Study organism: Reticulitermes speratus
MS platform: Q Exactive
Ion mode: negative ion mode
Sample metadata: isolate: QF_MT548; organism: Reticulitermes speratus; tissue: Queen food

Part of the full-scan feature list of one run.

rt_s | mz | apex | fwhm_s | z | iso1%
916 | 350.8605 | 4.8e5 | 7 | - | -
916 | 504.7816 | 4.6e5 | 7 | - | -
916 | 362.8778 | 4.1e5 | 7 | 1 | 26
916 | 379.8654 | 2.6e5 | 7 | - | -
916 | 505.8056 | 1.7e5 | 7 | - | -
916 | 338.8766 | 1.4e5 | 7 | - | -
916 | 351.8705 | 1.2e5 | 7 | - | -
916 | 506.7818 | 1.1e5 | 7 | - | -
983 | 327.2922 | 6.4e5 | 9 | 1 | 22
987 | 271.2293 | 2.8e5 | 11 | 1 | 18
1000 | 681.3008 | 5.7e5 | 9 | 1 | 42
1011 | 352.8556 | 6.0e5 | 7 | 1 | 7
1011 | 469.7840 | 5.2e5 | 7 | - | -
1011 | 500.7877 | 3.6e5 | 8 | - | -
1011 | 511.7955 | 3.4e5 | 7 | 1 | 24
1011 | 529.8058 | 2.1e5 | 8 | - | -
1011 | 348.8613 | 1.8e5 | 7 | - | -
1011 | 539.7905 | 1.5e5 | 15 | - | -
1011 | 390.8730 | 1.5e5 | 7 | 1 | 26
1011 | 507.8012 | 1.2e5 | 7 | - | -
1011 | 366.9076 | 9.9e4 | 7 | - | -
1033 | 352.8554 | 1.3e6 | 6 | 1 | 7
1033 | 469.7840 | 8.5e5 | 6 | - | -
1033 | 500.7877 | 6.6e5 | 8 | - | -
1033 | 511.7953 | 5.9e5 | 11 | 1 | 20
1033 | 348.8613 | 4.3e5 | 6 | - | -
1033 | 366.9077 | 2.6e5 | 6 | 1 | 12
1033 | 390.8729 | 2.2e5 | 6 | - | -
1033 | 350.8601 | 1.7e5 | 6 | - | -
1033 | 507.8012 | 1.7e5 | 8 | 1 | 30
1033 | 498.7898 | 1.4e5 | 6 | - | -
1045 | 469.7833 | 3.1e6 | 8 | - | -
1045 | 500.7872 | 2.4e6 | 9 | - | -
1045 | 352.8555 | 2.2e6 | 8 | 1 | 7
1045 | 511.7953 | 1.1e6 | 8 | 1 | 20
1045 | 557.8375 | 7.9e5 | 9 | - | -
1045 | 539.7909 | 6.4e5 | 11 | - | -
1045 | 348.8615 | 4.8e5 | 8 | - | -
1045 | 498.7912 | 4.5e5 | 8 | - | -
1045 | 390.8732 | 4.2e5 | 8 | - | -
1045 | 507.8011 | 3.9e5 | 8 | 1 | 29
1045 | 366.9079 | 3.6e5 | 8 | 1 | 11
1045 | 362.8777 | 3.1e5 | 8 | 1 | 25
1045 | 350.8604 | 2.8e5 | 8 | - | -
1045 | 504.7827 | 1.4e5 | 8 | - | -
1045 | 503.7858 | 1.4e5 | 12 | - | -
1045 | 379.8654 | 1.3e5 | 10 | - | -
1045 | 436.8180 | 9.8e4 | 8 | - | -
1061 | 231.9324 | 7.5e5 | 8 | - | -
1061 | 352.8556 | 6.3e5 | 9 | 1 | 7
1061 | 500.7877 | 3.8e5 | 9 | - | -
1061 | 469.7840 | 3.6e5 | 9 | - | -
1061 | 348.8613 | 3.6e5 | 9 | - | -
1061 | 511.7954 | 2.7e5 | 8 | 1 | 25
1061 | 498.7891 | 1.2e5 | 8 | - | -
1061 | 390.8729 | 1.1e5 | 8 | 1 | 25
1061 | 366.9076 | 1.1e5 | 9 | - | -
1086 | 511.7953 | 2.9e5 | 13 | 1 | 21
1086 | 500.7878 | 2.4e5 | 9 | - | -
1086 | 348.8612 | 2.1e5 | 8 | - | -
1086 | 469.7838 | 1.8e5 | 8 | - | -
1108 | 341.3079 | 1.6e5 | 10 | 1 | 19
1114 | 469.7839 | 6.1e5 | 7 | - | -
1114 | 500.7878 | 5.4e5 | 14 | - | -
1114 | 352.8557 | 3.5e5 | 7 | 1 | 7
1114 | 465.7895 | 1.6e5 | 8 | - | -
1114 | 507.8015 | 1.3e5 | 7 | 1 | 29
1114 | 498.7893 | 1.3e5 | 7 | - | -
1114 | 348.8613 | 1.2e5 | 7 | - | -
1121 | 469.7838 | 2.7e5 | 7 | - | -
1121 | 348.8613 | 1.3e5 | 7 | - | -
1123 | 336.8605 | 2.3e5 | 7 | 1 | 13
1123 | 258.9174 | 1.4e5 | 641 | 1 | 6
1133 | 469.7831 | 3.2e6 | 7 | - | -
1133 | 511.7943 | 2.9e6 | 10 | 1 | 22
1133 | 352.8555 | 1.3e6 | 7 | - | -
1133 | 502.7829 | 8.9e5 | 21 | 1 | 15
1133 | 498.7895 | 5.8e5 | 7 | - | -
1133 | 507.8010 | 5.4e5 | 7 | - | -
1133 | 348.8614 | 4.0e5 | 7 | - | -
1133 | 390.8728 | 3.3e5 | 7 | - | -
1133 | 362.8776 | 2.4e5 | 7 | 1 | 23
1133 | 366.9077 | 1.9e5 | 7 | - | -
1133 | 350.8600 | 1.5e5 | 7 | - | -
1133 | 510.8018 | 1.0e5 | 7 | - | -
1133 | 505.8054 | 9.9e4 | 7 | 1 | 17
1161 | 369.3028 | 1.3e6 | 9 | 1 | 22
1161 | 391.2854 | 1.3e5 | 9 | 1 | 20
1163 | 407.2593 | 1.5e5 | 9 | 1 | 20
1210 | 500.7876 | 2.0e5 | 13 | - | -
1210 | 469.7837 | 1.3e5 | 6 | - | -
1210 | 498.7876 | 9.7e4 | 6 | - | -
1218 | 655.4471 | 4.8e5 | 10 | 1 | 42
1223 | 569.2431 | 1.0e5 | 12 | 1 | 19
1225 | 469.7835 | 3.7e6 | 18 | - | -
1225 | 352.8555 | 1.6e6 | 14 | 1 | 8
1225 | 500.2469 | 1.4e6 | 8 | 1 | 33
1225 | 529.8054 | 1.3e6 | 18 | - | -
1225 | 502.7825 | 1.2e6 | 16 | - | -
1225 | 231.9323 | 1.1e6 | 8 | - | -
1225 | 348.8612 | 9.4e5 | 8 | - | -
1225 | 512.7963 | 6.9e5 | 16 | - | -
1225 | 390.8725 | 5.1e5 | 12 | - | -
1225 | 366.9075 | 2.5e5 | 10 | 1 | 18
1225 | 471.2933 | 2.2e5 | 10 | 1 | 25
1225 | 350.8597 | 2.2e5 | 10 | - | -
1225 | 503.2555 | 1.5e5 | 10 | 1 | 31
1225 | 510.8015 | 1.1e5 | 12 | - | -
1225 | 550.2298 | 1.1e5 | 8 | 1 | 19
1225 | 232.9318 | 1.0e5 | 9 | 1 | 21
1225 | 432.8230 | 9.9e4 | 12 | - | -
1225 | 420.8435 | 9.9e4 | 14 | - | -
1227 | 355.3228 | 2.2e7 | 10 | 1 | 24
1227 | 439.2856 | 1.1e6 | 10 | 1 | 23
1227 | 423.3117 | 8.9e5 | 10 | 1 | 26
1227 | 455.2494 | 2.6e5 | 10 | 1 | 27
1227 | 485.2826 | 2.0e5 | 12 | 1 | 23
1227 | 507.2734 | 1.7e5 | 12 | 1 | 32
1227 | 391.3007 | 1.6e5 | 10 | 1 | 24
1227 | 401.3295 | 1.5e5 | 9 | 1 | 31
1232 | 500.7872 | 3.3e6 | 15 | - | -
1232 | 498.7884 | 1.3e6 | 16 | - | -
1232 | 507.8006 | 6.6e5 | 12 | - | -
1232 | 362.8773 | 4.0e5 | 14 | 1 | 26
1232 | 503.7848 | 2.1e5 | 16 | - | -
1232 | 504.7819 | 1.7e5 | 16 | - | -
1232 | 349.8699 | 1.4e5 | 6 | - | -
1232 | 336.8605 | 1.3e5 | 29 | - | -
1232 | 505.8057 | 1.0e5 | 14 | - | -
1240 | 352.8556 | 5.5e5 | 8 | - | -
1240 | 507.8010 | 1.3e5 | 8 | - | -
1240 | 366.9077 | 1.1e5 | 8 | - | -
1264 | 299.2607 | 1.5e5 | 10 | 1 | 20
1288 | 351.1883 | 1.8e5 | 11 | 1 | 17
1290 | 511.7951 | 2.5e5 | 8 | 1 | 23
1290 | 348.8610 | 2.1e5 | 8 | - | -
1290 | 352.8555 | 2.0e5 | 8 | - | -
1290 | 469.7836 | 1.6e5 | 9 | - | -
1290 | 498.7873 | 1.1e5 | 9 | - | -
1297 | 469.7838 | 1.4e6 | 9 | - | -
1297 | 500.7876 | 1.3e6 | 8 | - | -
1297 | 511.7953 | 1.1e6 | 8 | 1 | 23
1297 | 352.8556 | 5.8e5 | 8 | 1 | 6
1297 | 498.7892 | 3.2e5 | 8 | - | -
1297 | 507.8012 | 1.5e5 | 8 | 1 | 27
1297 | 390.8727 | 1.2e5 | 8 | 1 | 25
1297 | 348.8613 | 1.1e5 | 8 | - | -
1312 | 469.7839 | 3.2e5 | 8 | - | -
1312 | 511.7953 | 3.1e5 | 10 | - | -
1312 | 352.8556 | 2.5e5 | 6 | - | -
1312 | 500.7876 | 1.6e5 | 10 | - | -
1312 | 498.7873 | 1.4e5 | 6 | - | -
1312 | 348.8612 | 1.3e5 | 6 | - | -
1341 | 369.3395 | 3.1e5 | 10 | 1 | 25
1350 | 235.9268 | 2.1e6 | 7 | 1 | 3
1350 | 249.9790 | 1.8e6 | 7 | 1 | 6
1350 | 511.7952 | 1.3e6 | 9 | - | -
1350 | 500.7875 | 1.1e6 | 7 | - | -
1350 | 469.7839 | 1.1e6 | 11 | - | -
1350 | 352.8554 | 9.2e5 | 7 | 1 | 7
1350 | 231.9323 | 7.3e5 | 7 | - | -
1350 | 498.7873 | 7.0e5 | 7 | - | -
1350 | 348.8612 | 4.4e5 | 7 | - | -
1350 | 502.7829 | 4.0e5 | 9 | 1 | 17
1350 | 307.8574 | 3.1e5 | 7 | - | -
1350 | 336.8604 | 3.0e5 | 7 | 1 | 24
1350 | 349.8696 | 1.7e5 | 7 | - | -
1350 | 309.8579 | 1.6e5 | 7 | - | -
1350 | 366.9076 | 1.5e5 | 7 | - | -
1350 | 507.8008 | 1.5e5 | 7 | - | -
1350 | 350.8596 | 1.4e5 | 7 | - | -
1350 | 320.8880 | 1.4e5 | 198 | - | -
1350 | 335.8636 | 1.3e5 | 7 | - | -
1350 | 247.9837 | 1.2e5 | 7 | - | -
1350 | 340.8567 | 1.0e5 | 7 | - | -
1350 | 221.9473 | 9.9e4 | 7 | - | -
1350 | 390.8729 | 9.8e4 | 7 | - | -
1385 | 342.8794 | 1.0e5 | 582 | - | -
1387 | 397.3346 | 5.0e5 | 10 | 1 | 26
1400 | 469.7838 | 1.1e5 | 12 | - | -
1412 | 637.4367 | 7.3e5 | 11 | 1 | 40
1416 | 469.7841 | 2.9e5 | 13 | - | -
1416 | 352.8557 | 1.9e5 | 8 | - | -
1429 | 500.7874 | 6.2e5 | 10 | - | -
1429 | 511.7952 | 4.3e5 | 16 | 1 | 21
1429 | 498.7876 | 2.0e5 | 11 | - | -
1429 | 352.8555 | 1.8e5 | 7 | - | -
1429 | 465.7893 | 1.3e5 | 10 | - | -
1435 | 469.7839 | 3.7e5 | 9 | - | -
1435 | 352.8556 | 2.1e5 | 7 | - | -
1446 | 469.7831 | 4.1e6 | 8 | - | -
1446 | 352.8555 | 1.8e6 | 8 | - | -
1446 | 231.9325 | 7.5e5 | 8 | - | -
1446 | 348.8614 | 7.0e5 | 8 | - | -
1446 | 512.7969 | 5.8e5 | 8 | - | -
1446 | 507.8010 | 5.3e5 | 8 | - | -
1446 | 390.8730 | 5.1e5 | 8 | - | -
1446 | 366.9078 | 3.6e5 | 8 | 1 | 16
1446 | 362.8778 | 3.0e5 | 8 | 1 | 22
1446 | 503.7857 | 2.9e5 | 13 | - | -
1446 | 350.8601 | 2.5e5 | 9 | - | -
1446 | 504.7824 | 2.5e5 | 8 | - | -
1446 | 420.8438 | 1.3e5 | 8 | - | -
1446 | 436.8179 | 1.3e5 | 8 | 1 | 13
1446 | 432.8234 | 1.1e5 | 8 | - | -
1446 | 416.8495 | 1.0e5 | 8 | - | -
1450 | 383.3549 | 2.2e6 | 9 | 1 | 26
1450 | 467.3173 | 2.5e5 | 9 | 1 | 27
1450 | 451.3434 | 1.8e5 | 9 | 1 | 26
1470 | 469.7838 | 6.3e6 | 19 | - | -
1470 | 352.8559 | 2.7e6 | 8 | - | -
1470 | 249.9794 | 2.0e6 | 8 | 1 | 6
1470 | 235.9271 | 2.0e6 | 8 | 1 | 4
1470 | 512.7974 | 1.2e6 | 8 | - | -
1470 | 507.8018 | 1.2e6 | 8 | - | -
1470 | 348.8620 | 1.1e6 | 8 | - | -
1470 | 231.9328 | 1.1e6 | 8 | - | -
1470 | 390.8734 | 1.0e6 | 8 | - | -
1470 | 366.9084 | 5.0e5 | 8 | 1 | 14
1470 | 362.8781 | 4.8e5 | 8 | 1 | 24
1470 | 350.8605 | 3.9e5 | 8 | - | -
1470 | 503.7858 | 3.2e5 | 11 | - | -
1470 | 504.7830 | 2.6e5 | 8 | - | -
1470 | 351.8704 | 2.3e5 | 8 | - | -
1470 | 505.8064 | 1.9e5 | 8 | 1 | 23
1470 | 309.8585 | 1.9e5 | 8 | - | -
1470 | 510.8028 | 1.7e5 | 8 | - | -
1470 | 432.8238 | 1.6e5 | 8 | - | -
1470 | 436.8186 | 1.6e5 | 8 | 1 | 15
1470 | 381.8611 | 1.5e5 | 8 | - | -
1470 | 416.8498 | 1.4e5 | 8 | - | -
1470 | 233.9317 | 1.3e5 | 8 | - | -
1470 | 370.0050 | 1.3e5 | 8 | - | -
1470 | 247.9842 | 1.3e5 | 8 | - | -
1470 | 420.8441 | 1.3e5 | 8 | - | -
1470 | 337.8648 | 1.2e5 | 8 | - | -
1470 | 299.9209 | 1.2e5 | 8 | - | -
1470 | 338.8612 | 1.2e5 | 8 | - | -
1470 | 315.8950 | 1.1e5 | 8 | - | -
1470 | 285.9103 | 1.1e5 | 8 | - | -
1470 | 306.8612 | 1.0e5 | 8 | - | -
1470 | 232.9324 | 1.0e5 | 8 | - | -
1487 | 469.7838 | 6.2e5 | 6 | - | -
1487 | 352.8556 | 2.4e5 | 6 | 1 | 10
1487 | 465.7894 | 1.7e5 | 10 | - | -
1487 | 507.8009 | 1.2e5 | 4 | - | -
1494 | 352.8556 | 2.5e5 | 8 | - | -
1504 | 498.7899 | 2.5e5 | 6 | - | -
1505 | 469.7839 | 1.1e6 | 8 | - | -
1505 | 352.8554 | 4.1e5 | 5 | - | -
1505 | 512.7965 | 1.8e5 | 5 | - | -
1511 | 327.2922 | 4.1e5 | 11 | 1 | 21
1513 | 673.4135 | 3.6e5 | 13 | 1 | 39
1549 | 469.7835 | 4.3e6 | 10 | - | -
1549 | 511.7951 | 2.4e6 | 13 | 1 | 22
1549 | 352.8554 | 2.4e6 | 9 | - | -
1549 | 249.9790 | 2.3e6 | 9 | 1 | 6
1549 | 235.9268 | 1.9e6 | 9 | 1 | 4
1549 | 557.8370 | 1.8e6 | 15 | - | -
1549 | 465.7895 | 8.4e5 | 10 | - | -
1549 | 348.8611 | 8.1e5 | 9 | - | -
1549 | 498.7890 | 7.1e5 | 10 | - | -
1549 | 231.9324 | 7.1e5 | 9 | - | -
1549 | 507.8008 | 5.7e5 | 10 | - | -
1549 | 366.9076 | 4.7e5 | 9 | - | -
1549 | 509.8002 | 4.6e5 | 13 | 1 | 17
1549 | 390.8727 | 3.5e5 | 9 | - | -
1549 | 350.8598 | 3.2e5 | 9 | - | -
1549 | 362.8774 | 2.7e5 | 9 | 1 | 25
1549 | 436.8177 | 1.8e5 | 9 | - | -
1549 | 463.7711 | 1.7e5 | 24 | - | -
1549 | 503.7851 | 1.6e5 | 11 | - | -
1549 | 309.8579 | 1.5e5 | 9 | - | -
1549 | 247.9838 | 1.5e5 | 9 | - | -
1549 | 233.9314 | 1.5e5 | 9 | - | -
1549 | 420.8435 | 1.4e5 | 9 | - | -
1549 | 432.8227 | 1.4e5 | 9 | - | -
1549 | 504.7824 | 1.3e5 | 9 | - | -
1549 | 351.8700 | 1.3e5 | 11 | - | -
1549 | 416.8491 | 1.1e5 | 9 | - | -
1562 | 235.9268 | 3.6e6 | 9 | 1 | 4
1562 | 249.9791 | 3.5e6 | 9 | 1 | 6
1562 | 352.8554 | 2.6e6 | 9 | - | -
1562 | 502.7826 | 1.6e6 | 11 | 1 | 15
1562 | 231.9323 | 1.5e6 | 9 | - | -
1562 | 498.7881 | 1.5e6 | 12 | - | -
1562 | 348.8611 | 1.4e6 | 9 | - | -
1562 | 507.8007 | 1.0e6 | 9 | - | -
1562 | 512.7964 | 8.0e5 | 9 | - | -
1562 | 509.8002 | 7.4e5 | 11 | 1 | 17
1562 | 390.8726 | 6.5e5 | 9 | - | -
1562 | 362.8775 | 4.4e5 | 9 | 1 | 34
1562 | 366.9075 | 4.4e5 | 9 | 1 | 17
1562 | 350.8596 | 3.8e5 | 9 | - | -
1562 | 233.9313 | 2.6e5 | 9 | - | -
1562 | 309.8579 | 2.3e5 | 9 | - | -
1562 | 247.9837 | 2.1e5 | 9 | - | -
1562 | 351.8698 | 2.0e5 | 10 | - | -
1562 | 239.9039 | 1.6e5 | 9 | - | -
1562 | 338.8608 | 1.6e5 | 9 | - | -
1562 | 436.8176 | 1.5e5 | 9 | - | -
1562 | 370.0044 | 1.4e5 | 9 | - | -
1562 | 221.9473 | 1.4e5 | 9 | - | -
1562 | 505.8055 | 1.2e5 | 9 | - | -
1562 | 232.9318 | 1.2e5 | 9 | 1 | 21
1562 | 337.8640 | 1.2e5 | 10 | 1 | 5
1562 | 484.8378 | 1.2e5 | 15 | - | -
1562 | 349.8692 | 1.1e5 | 9 | - | -
1562 | 299.9203 | 1.1e5 | 9 | - | -
1562 | 311.8535 | 1.1e5 | 9 | - | -
1562 | 381.8606 | 1.1e5 | 9 | - | -
1562 | 342.8564 | 1.0e5 | 13 | - | -
1562 | 264.0312 | 9.8e4 | 9 | - | -
1584 | 500.7878 | 3.2e5 | 15 | - | -
1584 | 469.7840 | 2.9e5 | 10 | - | -
1584 | 352.8557 | 1.5e5 | 7 | - | -
1597 | 352.8557 | 1.5e5 | 7 | - | -
1605 | 500.7878 | 3.4e5 | 12 | - | -
1605 | 352.8557 | 2.0e5 | 8 | - | -
1616 | 469.7837 | 1.8e6 | 9 | - | -
1616 | 500.7875 | 1.2e6 | 9 | - | -
1616 | 352.8555 | 1.0e6 | 8 | - | -
1616 | 498.7877 | 8.8e5 | 11 | - | -
1616 | 231.9323 | 7.2e5 | 8 | - | -
1616 | 539.7903 | 6.0e5 | 10 | - | -
1616 | 348.8612 | 5.0e5 | 8 | - | -
1616 | 656.7193 | 3.4e5 | 8 | - | -
1616 | 465.7895 | 3.1e5 | 8 | - | -
1616 | 507.8011 | 2.9e5 | 9 | - | -
1616 | 390.8726 | 2.7e5 | 8 | - | -
1616 | 338.8607 | 2.1e5 | 8 | - | -
1616 | 366.9075 | 2.1e5 | 9 | 1 | 22
1616 | 509.8004 | 1.9e5 | 6 | - | -
1616 | 349.8695 | 1.7e5 | 8 | - | -
1616 | 515.7902 | 1.6e5 | 8 | - | -
1616 | 362.8776 | 1.6e5 | 8 | 1 | 21
1616 | 350.8598 | 1.5e5 | 8 | - | -
1616 | 351.8693 | 1.4e5 | 16 | - | -
1616 | 309.8579 | 1.4e5 | 8 | 1 | 10
1616 | 432.8228 | 1.3e5 | 8 | - | -
1616 | 436.8175 | 1.3e5 | 8 | - | -
1616 | 420.8434 | 1.3e5 | 8 | - | -
1616 | 299.9203 | 1.2e5 | 8 | 1 | 12
1616 | 315.8946 | 1.2e5 | 8 | - | -
1616 | 336.8600 | 1.1e5 | 8 | - | -
1616 | 335.8636 | 1.1e5 | 8 | - | -
1616 | 233.9314 | 1.0e5 | 8 | - | -
1616 | 416.8488 | 9.8e4 | 8 | - | -
1641 | 352.8557 | 1.3e5 | 6 | - | -
1647 | 352.8558 | 1.3e5 | 6 | - | -
1650 | 411.3870 | 2.0e5 | 9 | 1 | 27
1650 | 410.8677 | 1.0e5 | 282 | - | -
1676 | 352.8557 | 3.4e5 | 5 | - | -
1676 | 509.8003 | 2.0e5 | 9 | - | -
1676 | 537.7958 | 1.4e5 | 9 | - | -
1676 | 507.8009 | 1.3e5 | 7 | - | -
1676 | 584.7498 | 9.9e4 | 13 | - | -
1684 | 352.8557 | 1.9e5 | 7 | - | -
1727 | 355.3237 | 9.7e5 | 12 | 1 | 25
1727 | 439.2859 | 1.2e5 | 10 | 1 | 23
1727 | 352.8557 | 1.1e5 | 7 | - | -
1727 | 423.3120 | 1.0e5 | 10 | 1 | 26
1729 | 511.7952 | 1.4e5 | 10 | 1 | 25
1745 | 249.9791 | 2.5e6 | 7 | 1 | 7
1745 | 235.9268 | 2.3e6 | 7 | 1 | 3
1745 | 352.8555 | 2.0e6 | 7 | - | -
1745 | 231.9324 | 1.2e6 | 7 | - | -
1745 | 348.8613 | 9.7e5 | 7 | - | -
1745 | 390.8727 | 6.1e5 | 7 | - | -
1745 | 507.8004 | 5.4e5 | 12 | - | -
1745 | 509.8004 | 5.3e5 | 14 | 1 | 17
1745 | 362.8774 | 3.8e5 | 7 | 1 | 34
1745 | 366.9077 | 3.8e5 | 7 | 1 | 14
1745 | 652.7252 | 3.3e5 | 18 | - | -
1745 | 350.8599 | 2.8e5 | 7 | - | -
1745 | 504.7819 | 2.7e5 | 7 | - | -
1745 | 530.8077 | 2.5e5 | 10 | - | -
1745 | 420.8433 | 1.9e5 | 7 | - | -
1745 | 436.8178 | 1.8e5 | 7 | - | -
1745 | 247.9837 | 1.7e5 | 7 | - | -
1745 | 239.9039 | 1.6e5 | 7 | - | -
1745 | 432.8227 | 1.6e5 | 7 | - | -
1745 | 307.8576 | 1.6e5 | 7 | - | -
1745 | 309.8580 | 1.5e5 | 7 | - | -
1745 | 315.8946 | 1.5e5 | 7 | - | -
1745 | 370.0045 | 1.5e5 | 7 | 1 | 20
1745 | 299.9203 | 1.4e5 | 7 | - | -
1745 | 416.8488 | 1.4e5 | 7 | - | -
1745 | 232.9320 | 1.4e5 | 7 | - | -
1745 | 505.8057 | 1.3e5 | 10 | - | -
1745 | 285.9102 | 1.3e5 | 7 | - | -
1745 | 351.8699 | 1.3e5 | 10 | - | -
1745 | 233.9315 | 1.2e5 | 7 | - | -
1745 | 306.8606 | 1.1e5 | 7 | - | -
1755 | 511.7951 | 1.2e6 | 8 | - | -
1755 | 539.7906 | 1.1e6 | 14 | 1 | 21
1755 | 352.8557 | 6.3e5 | 8 | - | -
1755 | 660.7138 | 5.1e5 | 16 | - | -
1755 | 553.8429 | 4.5e5 | 12 | 1 | 27
1755 | 498.7904 | 4.0e5 | 18 | - | -
